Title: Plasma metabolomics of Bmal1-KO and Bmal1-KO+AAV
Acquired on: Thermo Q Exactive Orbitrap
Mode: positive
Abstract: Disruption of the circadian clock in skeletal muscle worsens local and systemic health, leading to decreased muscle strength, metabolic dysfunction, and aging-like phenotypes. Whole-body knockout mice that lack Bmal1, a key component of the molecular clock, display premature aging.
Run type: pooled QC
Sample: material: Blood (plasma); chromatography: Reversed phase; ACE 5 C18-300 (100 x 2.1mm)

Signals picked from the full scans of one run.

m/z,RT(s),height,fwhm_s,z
118.942,140,5.7e4,18,-
90.977,140,3.3e4,15,-
137.987,140,3.1e4,17,-
186.956,141,2.5e5,17,-
135.945,141,1.9e5,15,-
102.970,141,1.5e5,17,-
125.003,141,1.5e5,17,-
106.992,141,1.3e5,19,-
163.940,141,6.7e4,17,-
262.164,141,4.9e4,18,-
184.969,141,4.7e4,15,-
236.938,141,4.5e4,15,-
213.922,141,3.8e4,14,-
114.971,141,5.7e4,18,-
91.028,141,5.7e4,17,-
208.943,141,3.0e4,8,-
144.956,142,1.5e5,20,-
156.966,142,9.1e4,18,-
134.987,142,7.8e4,21,-
154.083,142,1.1e5,4,-
133.099,142,5.9e4,3,-
81.521,142,4.3e4,16,-
95.049,142,3.1e4,20,-
108.081,142,3.0e4,18,-
101.023,142,3.0e4,19,-
102.013,142,4.0e4,19,-
78.997,142,4.0e4,18,-
257.146,143,1.7e5,4,1
135.117,143,7.7e4,22,-
134.106,143,6.3e4,3,-
446.120,143,3.1e4,19,-
99.056,143,4.6e4,20,-
119.525,143,2.2e5,2,-
108.017,143,1.3e5,2,-
177.014,143,5.1e4,2,-
122.027,143,4.9e4,1,-
242.993,143,3.8e4,2,-
208.003,143,3.4e4,1,-
85.085,143,3.3e4,19,-
217.988,143,3.0e4,2,-
225.969,143,8.3e4,2,-
226.967,143,7.2e4,2,-
202.985,143,7.1e4,2,-
119.530,143,4.9e4,2,-
220.976,143,4.9e4,2,-
223.974,143,4.8e4,2,-
111.518,143,7.8e4,2,-
102.531,143,6.6e4,2,-
125.132,143,4.4e4,19,-
186.974,143,4.3e4,2,-
212.943,143,3.7e4,4,-
226.000,143,3.6e4,2,-
214.989,143,3.2e4,3,-
104.043,144,3.1e5,3,-
165.016,144,1.5e5,2,-
319.010,144,4.7e4,2,-
102.055,144,3.2e4,20,-
239.015,144,6.3e4,3,-
123.059,144,5.4e4,1,-
173.079,144,5.0e4,19,-
185.022,144,4.9e4,3,-
144.980,144,1.3e5,1,-
137.060,144,1.3e5,21,-
193.969,144,8.6e4,2,-
111.021,144,7.5e4,3,-
194.977,144,3.5e5,8,-
167.011,144,9.3e4,2,-
204.038,144,7.8e4,4,-
212.977,144,6.5e4,1,-
103.036,144,5.6e4,2,-
119.086,144,7.7e4,72,-
339.031,144,6.6e4,5,-
353.020,144,6.2e4,2,-
337.042,144,5.9e4,5,-
101.514,145,1.4e5,2,-
75.045,145,8.1e4,4,-
90.006,145,6.5e4,3,-
336.981,145,3.5e4,2,-
519.138,145,7.7e4,21,-
323.995,145,2.1e5,6,-
224.110,145,1.1e5,3,-
267.068,145,3.2e5,3,1
405.085,145,2.8e5,3,1
313.061,145,1.9e5,5,-
141.071,145,1.4e5,5,-
283.045,145,3.4e5,3,-
300.009,145,2.9e5,5,-
296.003,145,2.8e5,5,-
167.022,145,1.5e5,2,-
178.967,145,1.1e5,4,-
163.020,145,4.7e4,3,-
315.060,145,4.5e4,2,-
148.028,146,2.4e5,4,-
235.979,146,8.8e4,1,-
229.072,146,4.0e4,2,-
89.060,146,1.8e5,301,-
294.003,146,1.7e5,5,-
203.542,146,1.2e5,1,-
99.995,146,1.1e5,2,-
288.007,146,5.1e4,5,-
